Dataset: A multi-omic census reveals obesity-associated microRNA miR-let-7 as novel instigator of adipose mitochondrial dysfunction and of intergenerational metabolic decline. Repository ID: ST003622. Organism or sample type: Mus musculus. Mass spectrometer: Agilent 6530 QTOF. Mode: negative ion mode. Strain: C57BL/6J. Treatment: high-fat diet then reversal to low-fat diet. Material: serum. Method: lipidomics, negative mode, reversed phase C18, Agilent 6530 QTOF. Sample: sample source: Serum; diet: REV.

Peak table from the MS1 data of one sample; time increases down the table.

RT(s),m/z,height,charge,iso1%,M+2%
399,901.693,1.2e3,1,63,-
400,1118.702,2.3e3,1,51,-
400,859.666,2.0e3,-,-,-
400,288.027,1.5e3,-,-,-
400,1112.687,1.4e3,1,51,-
400,833.637,1.1e3,-,-,-
400,804.612,2.8e3,1,47,-
400,890.687,2.1e3,-,-,-
400,269.090,2.0e3,-,-,-
400,836.633,1.8e3,1,58,55
400,203.029,1.5e3,-,-,-
400,875.679,1.4e3,-,-,-
400,195.084,1.3e3,-,-,-
401,400.146,2.9e3,-,-,-
401,914.660,2.5e3,1,67,-
401,375.179,2.2e3,-,-,-
401,1193.686,2.0e3,1,63,-
401,421.157,1.5e3,-,-,-
401,699.520,1.3e3,-,-,-
401,912.662,1.3e3,-,-,-
401,219.008,1.2e3,-,-,-
401,172.032,1.2e3,-,-,-
401,1029.680,2.9e3,1,70,27
401,1111.683,2.1e3,-,-,-
401,930.651,2.1e3,-,-,-
401,1199.703,2.0e3,-,-,-
402,868.649,2.4e3,-,-,-
402,580.396,1.5e3,-,-,-
402,873.016,1.3e3,-,-,-
402,889.680,1.2e3,-,-,-
403,754.576,2.3e3,1,55,-
403,294.179,1.6e3,-,-,-
403,1200.710,1.4e3,1,56,-
403,447.035,1.2e3,-,-,-
403,1281.705,1.1e3,1,101,-
403,305.215,2.6e3,-,-,-
403,956.688,1.3e3,-,-,-
403,869.641,1.3e3,-,-,-
404,799.648,3.5e3,-,-,-
404,886.693,2.8e3,-,-,-
